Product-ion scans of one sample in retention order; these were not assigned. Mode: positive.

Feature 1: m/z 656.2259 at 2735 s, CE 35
Peak	m/z (Th)	rel_int [%]
1	191.1136	4
2	207.1117	14
3	223.0713	26
4	267.0821	9
5	281.1719	4
6	296.9734	5
7	355.1170	52
8	356.0702	8
9	370.9534	100
10	372.0118	18
11	388.6771	3
12	429.0333	8
13	444.9715	38
14	445.9399	8
15	591.4379	4
16	592.7051	18
17	593.6496	3
18	637.3215	3

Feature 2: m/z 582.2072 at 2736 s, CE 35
Peak	m/z (Th)	rel_int [%]
1	223.0715	4
2	355.1819	17
3	370.9782	100
4	518.9412	9

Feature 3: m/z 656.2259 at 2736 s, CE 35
Peak	m/z (Th)	rel_int [%]
1	191.0844	4
2	207.0578	14
3	208.1241	5
4	223.0800	29
5	224.2255	13
6	267.0428	9
7	268.1054	8
8	281.1369	11
9	282.1830	4
10	297.2216	3
11	298.2617	4
12	355.0725	44
13	356.1814	60
14	370.9891	96
15	372.0894	100
16	429.0237	6
17	430.0942	8
18	444.3367	4
19	445.1227	27
20	446.1446	41
21	575.4005	3
22	577.7614	4
23	592.9926	13
24	593.7620	19
25	611.1111	7
26	616.2296	4
27	638.3347	4

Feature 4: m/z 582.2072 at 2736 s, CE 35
Peak	m/z (Th)	rel_int [%]
1	223.1219	4
2	355.0530	8
3	356.1455	16
4	370.9823	53
5	371.9308	100
6	519.1542	4
7	519.9171	11

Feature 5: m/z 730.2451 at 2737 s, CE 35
Peak	m/z (Th)	rel_int [%]
1	207.2081	6
2	223.1024	7
3	249.0521	4
4	251.0260	5
5	267.1113	23
6	281.1588	21
7	296.9338	19
8	341.0535	22
9	355.1186	35
10	359.0674	4
11	369.9490	3
12	370.9260	45
13	409.4471	5
14	429.1910	61
15	444.9177	100
16	462.3435	3
17	502.6877	9
18	518.9125	6
19	650.2105	9
20	652.1202	3
21	666.3666	24
22	667.1569	4
23	683.7297	4
24	685.6236	6
25	711.9576	9
26	712.8158	3
27	720.5161	5

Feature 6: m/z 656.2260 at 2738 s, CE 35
Peak	m/z (Th)	rel_int [%]
1	190.9622	4
2	207.0546	12
3	223.0674	25
4	267.1425	10
5	280.9696	4
6	296.9602	6
7	355.1402	57
8	356.0128	10
9	370.9380	100
10	371.9003	16
11	429.0052	7
12	444.9536	42
13	445.9982	7
14	592.1934	9
15	592.8843	12

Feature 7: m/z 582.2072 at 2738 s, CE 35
Peak	m/z (Th)	rel_int [%]
1	223.1029	4
2	355.1193	15
3	370.9467	100
4	518.8388	12

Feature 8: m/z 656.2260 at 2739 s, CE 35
Peak	m/z (Th)	rel_int [%]
1	191.2265	4
2	207.1483	14
3	208.0992	5
4	223.0605	33
5	224.0606	15
6	267.1069	12
7	268.1447	9
8	281.1678	6
9	282.1880	6
10	285.9340	3
11	297.0142	8
12	342.0499	3
13	355.0785	37
14	356.0832	69
15	370.9686	86
16	371.9831	100
17	428.8492	6
18	429.9979	17
19	444.8517	23
20	446.0859	61
21	593.1143	13
22	593.8423	26
23	611.4175	6
24	616.4073	4

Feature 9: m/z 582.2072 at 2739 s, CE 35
Peak	m/z (Th)	rel_int [%]
1	223.1201	5
2	224.1986	3
3	355.0773	12
4	356.1801	18
5	370.9579	59
6	371.9683	100
7	519.0181	5
8	519.7812	19

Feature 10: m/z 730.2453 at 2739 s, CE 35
Peak	m/z (Th)	rel_int [%]
1	207.0505	6
2	223.1511	4
3	249.1695	5
4	250.9769	4
5	267.1087	7
6	281.0960	21
7	297.0438	10
8	341.0894	20
9	355.1474	33
10	370.9928	32
11	429.0842	100
12	444.8795	69
13	648.1319	4
14	650.1926	5
15	666.4888	16
16	667.4385	5
17	684.3444	7
18	685.0064	3

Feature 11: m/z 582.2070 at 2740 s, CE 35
Peak	m/z (Th)	rel_int [%]
1	223.0689	5
2	355.2053	12
3	370.9992	100
4	371.9836	5
5	518.8234	11

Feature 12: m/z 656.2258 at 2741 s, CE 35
Peak	m/z (Th)	rel_int [%]
1	191.0207	3
2	207.1198	14
3	223.1673	21
4	267.1515	12
5	281.1139	3
6	297.0821	6
7	355.0602	55
8	370.9491	100
9	429.0361	9
10	444.8829	45
11	592.0724	5
12	592.8474	17

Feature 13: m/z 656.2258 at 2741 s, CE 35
Peak	m/z (Th)	rel_int [%]
1	207.0826	13
2	208.1115	7
3	223.1252	29
4	224.1375	17
5	267.0244	12
6	268.1227	12
7	281.1302	7
8	282.2058	3
9	296.9574	5
10	298.1552	5
11	355.0712	41
12	356.1285	68
13	370.9858	79
14	372.0331	100
15	429.0487	6
16	430.0748	11
17	445.0634	25
18	446.0157	44
19	592.3848	4
20	593.5946	32
21	616.0057	6

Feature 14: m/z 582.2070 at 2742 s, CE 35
Peak	m/z (Th)	rel_int [%]
1	223.0516	4
2	224.0780	3
3	355.1306	13
4	356.1469	20
5	371.1372	90
6	372.0035	100
7	519.0516	6
8	519.8553	18
9	537.5645	3

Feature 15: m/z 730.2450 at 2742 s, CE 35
Peak	m/z (Th)	rel_int [%]
1	207.2032	3
2	223.1834	5
3	249.0233	4
4	251.0503	6
5	265.0771	4
6	266.9695	12
7	281.1707	13
8	284.9213	4
9	297.1127	9
10	341.0704	25
11	355.1549	34
12	370.9088	46
13	429.0889	100
14	444.9126	68
15	502.9091	4
16	518.8539	6
17	649.2503	5
18	650.5546	8
19	666.1641	23
20	666.9214	14
21	683.1333	3
22	684.2599	5
23	684.9463	4
24	711.8209	6

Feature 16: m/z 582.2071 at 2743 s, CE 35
Peak	m/z (Th)	rel_int [%]
1	223.1755	4
2	355.1187	11
3	370.9472	100
4	371.9501	5
5	518.9622	10

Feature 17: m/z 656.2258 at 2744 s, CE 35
Peak	m/z (Th)	rel_int [%]
1	191.1043	5
2	207.0620	18
3	223.1215	30
4	267.1169	11
5	281.1248	7
6	296.9875	6
7	341.0239	4
8	355.1687	70
9	371.1651	100
10	388.6917	4
11	429.0228	12
12	444.9485	53
13	592.1385	5
14	592.9310	15

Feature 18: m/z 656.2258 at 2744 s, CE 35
Peak	m/z (Th)	rel_int [%]
1	191.0025	9
2	207.1422	18
3	208.1313	11
4	223.1615	33
5	224.0567	13
6	225.0652	4
7	240.1663	4
8	267.0588	11
9	268.0771	5
10	281.0951	6
11	297.0758	4
12	298.1644	4
13	341.1852	4
14	355.0588	56
15	356.0862	61
16	370.9257	93
17	371.9882	100
18	429.1314	10
19	430.1436	11
20	444.8963	34
21	445.9136	62
22	575.1722	4
23	593.5549	33
24	611.2665	7
25	616.0292	4
26	638.5368	4

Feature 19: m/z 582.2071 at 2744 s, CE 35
Peak	m/z (Th)	rel_int [%]
1	355.1115	12
2	356.1259	20
3	371.0307	69
4	371.9758	100
5	519.9069	20
6	537.1746	4

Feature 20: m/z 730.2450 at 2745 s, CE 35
Peak	m/z (Th)	rel_int [%]
1	223.0625	8
2	251.0269	3
3	267.0489	15
4	281.0492	16
5	297.0417	8
6	325.0970	4
7	341.0932	19
8	355.1173	30
9	370.9589	39
10	427.2038	3
11	429.0592	100
12	444.8358	58
13	518.7147	7
14	648.8815	8
15	649.5088	3
16	665.7001	5
17	666.5074	20
18	684.3594	6

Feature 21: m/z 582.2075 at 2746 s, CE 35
Peak	m/z (Th)	rel_int [%]
1	223.1775	4
2	355.0783	12
3	370.9514	100
4	372.0294	4
5	518.9572	8

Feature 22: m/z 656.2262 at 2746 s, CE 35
Peak	m/z (Th)	rel_int [%]
1	191.0133	4
2	207.1233	10
3	223.2115	25
4	267.1107	7
5	281.1640	4
6	297.0321	6
7	355.1396	58
8	370.9363	100
9	429.0914	10
10	444.8916	37
11	592.6270	18

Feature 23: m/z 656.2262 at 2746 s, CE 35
Peak	m/z (Th)	rel_int [%]
1	207.1187	18
2	208.1065	6
3	223.1167	30
4	224.1134	16
5	267.1069	17
6	268.1726	10
7	281.2390	5
8	282.0395	5
9	296.8267	6
10	298.0617	6
11	355.1094	53
12	356.0439	51
13	370.9280	98
14	372.0486	100
15	429.0527	8
16	430.0649	10
17	445.0770	33
18	446.0507	46
19	575.6304	4
20	592.6693	6
21	593.6281	24
22	610.6258	6
23	615.7283	4
24	638.3312	4

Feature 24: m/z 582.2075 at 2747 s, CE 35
Peak	m/z (Th)	rel_int [%]
1	355.1338	8
2	356.1161	18
3	370.9332	48
4	372.0411	100
5	445.9723	3
6	519.0284	5
7	519.8776	17
8	537.4147	3

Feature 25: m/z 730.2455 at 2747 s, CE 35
Peak	m/z (Th)	rel_int [%]
1	207.0162	5
2	223.1532	11
3	249.2536	5
4	250.8815	5
5	266.9908	16
6	281.1276	28
7	296.9598	9
8	341.0843	36
9	355.2013	35
10	371.1055	51
11	428.9824	100
12	445.0044	64
13	519.0416	5
14	589.4853	3
15	649.3293	4
16	665.3762	5
17	666.4627	26
18	684.1805	3
19	711.4012	4

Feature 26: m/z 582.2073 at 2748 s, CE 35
Peak	m/z (Th)	rel_int [%]
1	223.1330	4
2	355.0508	11
3	370.9388	100
4	371.9390	5
5	518.8884	10

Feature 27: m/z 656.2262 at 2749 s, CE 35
Peak	m/z (Th)	rel_int [%]
1	191.1366	4
2	207.0291	17
3	223.0750	31
4	267.0432	13
5	281.1033	9
6	297.1087	4
7	355.0566	59
8	370.9999	100
9	429.0515	10
10	444.8974	49
11	592.2182	6
12	592.9335	15

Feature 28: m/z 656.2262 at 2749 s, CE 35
Peak	m/z (Th)	rel_int [%]
1	191.1084	4
2	207.1363	15
3	208.0492	9
4	223.1415	29
5	224.1909	17
6	241.8466	3
7	267.1098	13
8	268.1796	8
9	281.1441	6
10	282.1664	5
11	297.0141	5
12	298.1180	5
13	355.0801	40
14	356.1805	73
15	371.0475	89
16	372.1232	100
17	429.0048	9
18	429.9855	12
19	445.0233	33
20	446.0664	44
21	575.1812	10
22	593.5520	31
23	615.9094	3

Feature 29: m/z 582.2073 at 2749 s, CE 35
Peak	m/z (Th)	rel_int [%]
1	223.1768	4
2	355.1340	9
3	356.1328	15
4	370.9813	56
5	371.9108	100
6	519.7848	18
7	537.2969	3

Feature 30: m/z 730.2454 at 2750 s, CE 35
Peak	m/z (Th)	rel_int [%]
1	207.1766	4
2	223.0275	14
3	267.1896	7
4	281.0598	22
5	297.0318	17
6	325.0802	5
7	341.1114	25
8	355.0906	43
9	371.0392	31
10	428.9509	100
11	444.8460	78
12	445.4607	6
13	518.7429	4
14	649.2095	7
15	666.1105	16
16	666.9196	5
17	667.5204	3
18	711.4912	3
19	712.4794	4

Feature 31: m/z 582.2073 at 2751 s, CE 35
Peak	m/z (Th)	rel_int [%]
1	223.1170	4
2	355.0848	11
3	371.0044	100
4	371.9904	3
5	518.8646	10

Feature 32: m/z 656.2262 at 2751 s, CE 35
Peak	m/z (Th)	rel_int [%]
1	191.0819	3
2	207.1566	14
3	223.1166	25
4	267.1022	13
5	281.2113	5
6	297.1539	5
7	355.1624	60
8	370.9573	100
9	388.7187	3
10	429.1078	10
11	445.0127	49
12	592.2062	3
13	592.8538	13

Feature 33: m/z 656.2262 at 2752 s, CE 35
Peak	m/z (Th)	rel_int [%]
1	190.9140	3
2	207.0655	19
3	208.1243	9
4	223.1534	30
5	224.1274	17
6	225.1566	3
7	267.1632	14
8	267.9906	9
9	281.1485	3
10	282.1888	7
11	297.0978	5
12	297.9922	4
13	355.0781	47
14	356.1895	63
15	370.9827	85
16	372.0206	100
17	388.8173	8
18	428.9965	9
19	430.0281	13
20	444.8811	17
21	445.8973	61
22	592.7440	4
23	593.6065	41
24	611.3147	5
25	638.5555	4

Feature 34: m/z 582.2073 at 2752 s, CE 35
Peak	m/z (Th)	rel_int [%]
1	223.0492	4
2	224.1458	3
3	355.1979	11
4	356.2079	15
5	370.9628	49
6	372.0361	100
7	519.3163	6
8	519.9759	15

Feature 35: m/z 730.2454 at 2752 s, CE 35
Peak	m/z (Th)	rel_int [%]
1	207.0573	8
2	222.9250	7
3	249.2095	8
4	251.0267	8
5	264.9710	7
6	267.0743	17
7	281.1250	24
8	297.0049	15
9	341.0573	27
10	355.1269	38
11	370.9962	60
12	429.1107	100
13	433.3730	3
14	444.9633	83
15	503.0583	4
16	518.6169	9
17	648.8420	6
18	666.4449	17
19	684.3179	13
20	685.5048	3
21	712.2748	5

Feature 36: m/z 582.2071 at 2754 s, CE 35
Peak	m/z (Th)	rel_int [%]
1	223.1452	4
2	355.0886	11
3	370.9767	100
4	372.0350	4
5	518.1939	3
6	518.9147	10

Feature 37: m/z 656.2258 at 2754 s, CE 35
Peak	m/z (Th)	rel_int [%]
1	207.0916	12
2	223.1458	24
3	267.0723	10
4	281.1516	6
5	297.0511	7
6	355.0909	61
7	370.9011	100
8	429.0865	9
9	445.0054	41
10	591.8749	4
11	592.7159	15

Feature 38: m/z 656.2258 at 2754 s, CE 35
Peak	m/z (Th)	rel_int [%]
1	207.1536	17
2	208.1436	7
3	223.0492	22
4	224.1242	17
5	267.2111	9
6	268.1443	9
7	281.0143	3
8	282.2062	7
9	296.9983	5
10	298.1326	3
11	355.0838	51
12	356.1446	60
13	370.9423	70
14	372.0317	100
15	429.3379	7
16	430.1248	8
17	444.9498	28
18	445.9843	42
19	522.4553	3
20	575.1833	3
21	593.1826	15
22	593.8655	15
23	616.0651	6
24	638.4883	4

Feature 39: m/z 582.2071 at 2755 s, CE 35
Peak	m/z (Th)	rel_int [%]
1	223.1497	4
2	224.1260	3
3	355.1949	9
4	356.2206	15
5	370.9752	55
6	371.9721	100
7	519.1357	3
8	519.9076	21
9	537.2388	4

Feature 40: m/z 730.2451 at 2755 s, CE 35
Peak	m/z (Th)	rel_int [%]
1	207.1467	10
2	223.1900	13
3	249.0626	6
4	251.0071	6
5	267.0306	14
6	281.1313	15
7	296.8994	13
8	341.2216	22
9	355.1037	31
10	370.9734	47
11	429.0721	100
12	444.4997	13
13	445.1077	64
14	462.7838	4
15	518.6772	6
16	666.3734	22
17	684.1978	5

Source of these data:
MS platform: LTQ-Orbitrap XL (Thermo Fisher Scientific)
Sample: blank or medium control
Data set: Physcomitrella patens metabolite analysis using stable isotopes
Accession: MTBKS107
